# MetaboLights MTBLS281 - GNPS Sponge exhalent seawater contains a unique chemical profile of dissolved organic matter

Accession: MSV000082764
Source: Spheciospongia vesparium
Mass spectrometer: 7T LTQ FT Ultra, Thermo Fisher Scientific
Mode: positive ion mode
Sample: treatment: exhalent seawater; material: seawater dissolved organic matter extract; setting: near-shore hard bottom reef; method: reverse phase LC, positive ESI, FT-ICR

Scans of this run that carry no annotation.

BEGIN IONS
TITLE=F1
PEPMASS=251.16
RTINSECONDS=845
123.131 2
124.869 3
127.058 2
138.981 3
145.083 4
152.955 2
157.190 2
159.123 2
163.067 3
165.067 3
173.156 4
175.083 2
177.080 7
179.160 4
180.912 4
187.143 7
188.966 4
190.192 2
191.046 10
193.025 15
195.071 2
197.161 2
203.111 2
205.083 20
206.061 3
207.174 5
207.909 2
209.176 19
215.092 7
219.247 2
221.213 2
223.069 5
232.103 2
233.125 100
234.031 6
251.158 19
END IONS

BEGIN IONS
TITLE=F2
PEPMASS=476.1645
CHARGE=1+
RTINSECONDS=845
179.151 2
206.985 2
234.240 3
235.161 4
278.324 2
280.203 1
281.178 1
330.244 2
332.291 3
334.102 2
348.216 100
349.216 29
355.234 1
357.801 2
361.218 1
378.020 2
395.269 2
403.950 5
404.873 2
411.103 2
412.277 3
413.228 4
414.195 2
422.139 2
429.304 4
430.130 3
431.237 6
432.384 5
433.490 2
439.073 6
440.238 5
441.211 6
457.150 37
458.196 43
459.043 12
467.254 1
END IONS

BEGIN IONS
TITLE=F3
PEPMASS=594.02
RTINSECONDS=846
278.107 7
338.124 100
339.161 6
437.258 3
443.443 5
452.399 3
465.138 4
465.956 13
487.260 3
512.300 3
513.156 3
515.078 3
529.089 8
530.124 6
531.165 10
532.235 6
533.292 5
534.096 4
538.942 3
539.462 3
540.134 3
547.345 3
548.301 10
549.031 5
549.608 9
550.243 8
557.131 10
558.201 10
559.159 5
563.089 5
570.999 3
575.204 74
576.115 58
577.178 10
579.178 3
585.012 6
END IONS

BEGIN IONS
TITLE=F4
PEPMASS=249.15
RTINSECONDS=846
107.028 1
109.076 3
125.079 2
138.994 2
147.079 2
149.138 4
157.070 1
159.089 3
160.985 5
162.964 2
165.038 2
171.118 2
174.908 4
177.134 3
178.905 2
181.053 2
185.131 4
187.201 3
189.023 12
191.020 9
193.095 7
200.861 2
203.095 13
204.067 3
205.101 8
206.201 4
207.046 8
213.067 10
215.173 1
217.054 4
219.020 3
220.169 2
221.153 11
227.946 2
231.027 100
231.780 9
END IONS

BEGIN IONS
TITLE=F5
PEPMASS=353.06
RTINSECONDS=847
135.003 3
148.987 2
174.144 3
207.052 11
208.061 2
209.154 2
222.120 2
225.129 2
252.931 12
266.930 2
268.226 2
271.136 3
281.047 2
289.107 3
290.965 2
292.273 3
293.163 4
294.312 2
294.969 2
297.273 2
299.263 2
306.194 2
307.004 15
308.194 6
309.125 2
309.985 14
311.030 6
316.168 4
317.108 16
318.115 2
321.070 2
325.134 3
334.152 20
335.031 100
336.089 8
343.855 2
END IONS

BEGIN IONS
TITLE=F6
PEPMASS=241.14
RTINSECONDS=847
99.042 1
109.116 1
110.952 15
120.929 1
135.091 2
146.887 2
149.188 2
153.999 1
155.128 4
167.062 2
169.099 1
172.984 1
177.114 2
179.055 2
180.985 5
183.080 3
187.030 2
191.227 1
195.036 13
196.022 1
197.073 6
199.071 5
200.026 1
205.069 5
208.222 1
213.138 11
223.053 100
224.036 7
END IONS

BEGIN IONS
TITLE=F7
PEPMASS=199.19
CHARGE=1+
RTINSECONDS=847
78.869 3
81.001 2
83.028 4
84.021 3
90.880 4
92.909 7
93.972 2
95.116 4
95.964 2
97.001 6
98.007 6
102.960 2
105.002 7
107.026 9
110.969 2
111.864 2
120.929 8
122.091 2
123.026 10
124.975 5
134.951 2
136.147 2
139.876 2
143.056 7
146.957 16
149.034 100
153.150 8
157.161 8
158.055 2
163.134 2
164.196 3
166.984 2
171.053 9
180.948 65
181.942 3
184.067 2
END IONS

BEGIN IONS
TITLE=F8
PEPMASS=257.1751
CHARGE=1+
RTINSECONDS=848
140.879 1
154.194 2
155.190 2
157.015 2
159.111 2
161.112 1
169.013 1
174.105 1
179.062 2
185.076 2
186.941 5
197.122 5
198.034 1
201.125 2
206.998 2
211.020 7
212.253 2
213.107 2
215.051 10
215.782 2
221.217 6
225.099 3
229.196 11
229.993 2
238.015 3
239.002 100
240.054 10
242.015 1
END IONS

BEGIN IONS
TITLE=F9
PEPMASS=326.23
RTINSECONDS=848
101.853 2
121.041 1
163.034 3
180.094 1
193.996 2
205.259 1
240.240 4
248.156 1
262.853 2
266.145 100
269.254 2
270.128 3
280.077 1
281.106 3
281.963 1
290.214 2
291.149 3
298.089 2
308.067 14
309.053 15
END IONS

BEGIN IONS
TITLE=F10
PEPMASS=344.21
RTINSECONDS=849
129.947 2
148.030 7
212.109 3
213.137 4
217.982 5
281.233 2
282.166 1
284.144 100
298.174 18
299.128 4
300.185 1
301.284 2
302.124 1
308.094 1
316.195 1
325.188 2
326.084 22
327.049 8
END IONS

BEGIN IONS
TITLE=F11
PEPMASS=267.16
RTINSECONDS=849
125.047 2
145.131 1
147.041 1
153.108 2
155.079 2
158.927 2
163.072 1
165.143 2
167.031 2
173.083 2
177.230 2
183.114 2
189.047 2
195.043 4
197.073 1
199.136 2
201.224 1
203.018 3
205.099 3
207.114 10
207.976 2
209.044 7
211.214 2
213.041 2
215.204 1
217.165 4
221.051 12
223.111 9
224.986 2
230.988 13
234.077 1
234.956 3
237.067 3
239.007 6
249.024 100
250.145 1
END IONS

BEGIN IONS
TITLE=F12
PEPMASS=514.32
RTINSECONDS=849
215.134 7
271.213 2
299.273 2
306.228 3
334.207 4
358.052 2
364.673 3
381.088 3
387.122 3
406.733 3
416.204 3
427.998 6
432.299 3
433.326 3
442.166 3
444.157 3
450.920 5
453.218 3
456.297 4
460.272 6
461.199 4
467.695 3
468.327 4
469.391 4
470.325 5
471.189 6
478.144 9
478.766 9
479.275 54
482.092 9
483.059 3
485.070 3
496.247 100
497.107 66
498.284 4
506.146 4
END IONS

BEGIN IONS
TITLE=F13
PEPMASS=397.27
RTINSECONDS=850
140.062 7
156.004 1
158.052 100
175.161 3
180.971 2
201.183 1
205.133 8
225.263 2
248.233 4
252.096 2
269.164 5
279.186 1
290.149 4
297.138 1
297.923 1
299.164 1
308.190 14
308.961 1
313.375 1
325.175 1
332.944 1
334.176 4
335.237 2
337.212 49
339.036 2
341.188 2
343.313 3
351.172 9
353.217 6
355.227 1
361.277 10
365.213 1
369.144 3
379.041 58
380.057 14
387.749 1
END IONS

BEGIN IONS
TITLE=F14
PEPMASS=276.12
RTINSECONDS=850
109.106 1
121.081 2
135.092 4
147.123 2
149.079 2
149.964 4
164.157 3
172.066 2
187.986 9
188.979 2
190.108 1
194.029 2
202.028 2
206.009 2
214.971 3
216.098 7
217.206 2
218.161 3
219.053 1
220.086 4
227.072 2
229.287 3
230.180 13
232.053 5
233.114 4
234.061 13
235.734 2
240.213 4
245.917 4
247.291 2
248.198 10
257.249 9
258.112 100
259.115 11
261.175 5
267.061 2
END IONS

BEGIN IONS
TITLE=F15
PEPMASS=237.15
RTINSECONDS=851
108.999 3
110.898 2
112.887 1
119.029 1
123.028 2
124.941 2
135.160 1
136.961 1
143.154 1
145.014 3
148.968 11
151.027 5
159.079 6
161.139 3
163.195 4
164.156 3
164.820 4
166.983 4
173.098 5
175.119 2
177.028 14
178.033 4
179.023 4
180.046 1
181.140 3
191.108 27
192.225 3
193.088 6
194.156 1
194.967 12
195.828 3
201.097 6
205.185 2
209.111 12
219.094 100
219.808 2
END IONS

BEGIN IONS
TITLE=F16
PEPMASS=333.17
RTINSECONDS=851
185.115 2
191.178 1
205.035 2
213.185 2
224.995 1
227.085 3
229.218 2
233.262 1
235.109 1
241.191 1
243.747 1
245.265 3
247.033 1
255.121 4
259.168 4
260.049 1
269.085 11
271.195 6
273.078 7
275.186 3
277.231 3
279.273 2
284.920 1
287.003 19
287.907 2
289.062 7
290.110 2
291.062 2
297.104 26
298.169 1
300.969 2
303.202 2
305.049 4
314.188 3
315.069 100
316.273 3
END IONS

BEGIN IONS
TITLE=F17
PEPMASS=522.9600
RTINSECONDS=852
159.043 8
164.990 6
173.134 4
187.231 3
196.928 3
199.182 5
201.033 16
202.040 6
203.166 6
207.103 7
209.140 5
223.091 5
249.092 10
251.050 8
290.955 5
376.901 24
394.981 52
443.091 7
445.103 4
459.081 4
459.985 3
461.101 6
469.067 6
476.148 5
477.100 11
478.171 11
479.165 6
484.221 4
486.227 15
487.112 19
488.154 3
493.994 3
503.211 3
504.156 56
505.094 100
505.995 3
END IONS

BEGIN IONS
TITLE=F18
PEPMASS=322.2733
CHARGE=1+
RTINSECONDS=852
100.084 4
128.070 4
130.044 100
136.974 26
142.116 27
147.073 4
150.993 4
165.031 3
175.006 14
185.083 2
190.959 2
192.995 51
194.096 2
205.097 3
244.085 2
248.224 2
259.113 2
262.116 6
262.891 2
264.166 6
265.291 2
266.150 87
276.147 8
277.038 11
278.271 5
280.012 4
285.806 2
286.308 2
286.929 2
290.061 3
290.973 2
294.250 4
304.087 56
305.137 20
306.158 2
307.307 35
END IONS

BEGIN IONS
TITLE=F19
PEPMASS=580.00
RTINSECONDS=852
242.210 6
264.274 10
311.271 3
324.196 100
365.251 4
392.078 4
395.090 3
417.348 4
451.992 20
493.305 5
497.392 5
498.872 3
499.434 5
509.005 3
515.153 5
517.183 5
518.180 10
520.149 5
521.248 6
525.134 5
526.154 4
533.153 14
534.143 5
535.000 6
536.259 8
537.004 3
543.114 12
544.165 13
545.186 5
548.914 3
551.574 4
552.202 12
557.450 5
561.127 90
562.159 72
563.007 13
END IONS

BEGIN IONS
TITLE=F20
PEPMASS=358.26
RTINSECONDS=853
137.089 10
144.060 6
145.182 3
154.984 39
162.033 2
179.217 3
196.988 7
203.945 3
215.125 3
223.237 3
232.029 2
239.163 3
254.293 4
255.213 6
256.263 4
268.083 3
271.075 3
271.698 3
281.318 4
295.241 13
297.168 4
298.208 3
299.191 16
302.129 3
312.207 15
313.117 18
314.118 13
315.202 4
322.276 13
322.970 9
329.965 3
331.109 7
339.121 2
340.089 100
341.121 39
352.018 3
END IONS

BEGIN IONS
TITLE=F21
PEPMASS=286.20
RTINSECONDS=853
132.885 3
134.035 2
137.153 3
143.016 7
149.101 2
158.163 2
159.954 4
160.950 4
162.079 3
163.067 3
181.002 2
182.098 3
200.140 31
208.140 3
212.030 6
214.106 2
215.216 3
225.228 6
226.088 100
226.991 2
228.071 10
229.844 3
231.201 2
240.134 28
241.050 18
242.141 5
243.146 5
244.149 6
250.251 4
251.141 5
254.078 3
255.127 2
258.237 13
268.071 87
269.098 26
271.197 84
END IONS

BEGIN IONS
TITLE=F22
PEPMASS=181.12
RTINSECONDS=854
95.067 2
107.112 1
119.024 3
121.007 11
123.076 13
124.108 2
125.039 3
135.043 8
136.042 4
137.015 4
138.124 1
139.140 14
140.037 2
144.959 13
149.034 2
153.033 5
160.999 1
163.012 100
164.029 9
165.077 2
165.996 2
END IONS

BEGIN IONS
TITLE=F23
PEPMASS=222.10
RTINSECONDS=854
69.889 1
72.903 2
98.080 3
102.009 5
105.035 2
113.027 2
116.115 11
123.134 2
129.975 17
138.002 2
144.035 6
146.942 4
147.947 62
154.191 1
158.147 2
161.101 4
161.981 7
163.042 2
164.018 4
165.062 1
166.031 2
173.142 2
176.114 6
176.973 3
178.054 8
179.107 3
180.026 10
181.135 2
190.000 2
191.156 1
193.071 3
194.010 10
203.002 12
204.042 100
204.948 6
206.934 4
END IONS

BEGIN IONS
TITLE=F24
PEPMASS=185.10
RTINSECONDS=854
80.950 2
89.043 2
93.078 5
94.882 2
97.117 1
98.910 2
101.134 2
104.877 2
108.977 74
110.912 3
115.052 1
117.098 3
123.049 11
124.927 8
126.051 2
127.037 2
129.070 3
135.032 100
139.100 5
141.025 6
143.103 10
143.889 8
149.119 12
152.930 12
155.156 1
157.086 18
166.931 90
168.179 4
170.064 11
END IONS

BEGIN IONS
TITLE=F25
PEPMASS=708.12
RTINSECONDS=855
259.088 4
287.164 4
352.429 3
457.128 4
469.281 6
505.327 4
519.201 6
538.140 4
539.180 4
553.395 4
559.764 5
578.226 4
593.389 5
597.313 4
602.299 7
605.071 6
614.007 5
619.371 6
620.220 5
636.389 5
637.337 7
644.027 6
646.345 15
661.944 5
664.262 15
665.107 7
671.263 7
671.858 11
672.416 30
673.225 11
676.320 5
689.273 57
690.189 100
691.046 7
692.318 5
692.950 13
END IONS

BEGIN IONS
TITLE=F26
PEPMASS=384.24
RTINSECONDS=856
130.867 4
135.070 4
144.179 7
144.985 6
148.993 4
163.152 4
168.077 4
176.940 5
205.022 7
222.872 23
241.145 23
253.315 11
259.158 10
266.066 5
281.294 5
283.307 8
294.956 4
302.083 7
303.358 9
321.048 24
322.143 5
324.370 25
338.119 18
339.161 21
340.148 10
341.261 4
342.103 10
346.307 5
348.098 30
348.991 24
352.072 9
354.309 8
356.127 7
357.118 13
366.087 100
367.027 70
END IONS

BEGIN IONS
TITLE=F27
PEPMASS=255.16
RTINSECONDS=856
88.063 1
109.016 3
117.125 3
126.971 2
130.038 2
135.000 2
137.136 3
138.999 2
147.144 2
148.982 3
163.110 2
167.063 1
169.068 2
171.079 3
173.062 2
181.016 3
183.080 2
191.201 3
195.148 6
195.908 3
197.003 6
198.886 3
202.875 2
205.199 4
209.186 7
210.013 2
211.028 4
212.181 2
213.031 7
217.229 2
219.155 12
223.107 2
227.149 11
234.185 2
237.068 100
237.977 13
END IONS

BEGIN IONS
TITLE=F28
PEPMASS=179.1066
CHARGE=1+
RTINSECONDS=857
94.947 3
119.012 56
120.971 4
133.046 9
136.996 100
151.140 2
160.977 77
END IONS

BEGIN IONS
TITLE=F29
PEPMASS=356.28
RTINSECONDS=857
140.104 32
142.107 16
156.057 3
171.021 3
171.997 5
184.986 15
187.085 5
194.976 5
199.130 15
220.072 4
227.065 4
256.932 3
258.951 3
269.275 4
275.003 6
281.173 5
293.040 13
294.135 3
296.199 7
297.147 7
297.977 3
300.122 4
302.018 4
309.097 4
311.147 45
312.010 9
313.197 5
314.698 4
315.233 4
320.232 9
321.077 20
328.213 11
329.121 4
338.044 100
339.032 57
341.254 5
END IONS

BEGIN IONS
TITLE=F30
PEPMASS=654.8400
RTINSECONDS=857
295.296 4
324.983 4
402.250 4
444.651 4
455.331 6
491.326 5
503.210 4
511.280 4
515.226 4
526.457 7
527.495 10
548.274 6
564.294 6
565.442 7
572.499 12
574.208 8
581.601 5
591.198 5
592.758 6
593.366 6
594.985 10
595.659 9
608.210 9
609.286 9
610.274 15
611.313 12
613.730 4
617.067 7
618.224 19
619.063 13
624.221 6
627.414 6
636.103 100
637.133 72
637.915 5
642.091 8
END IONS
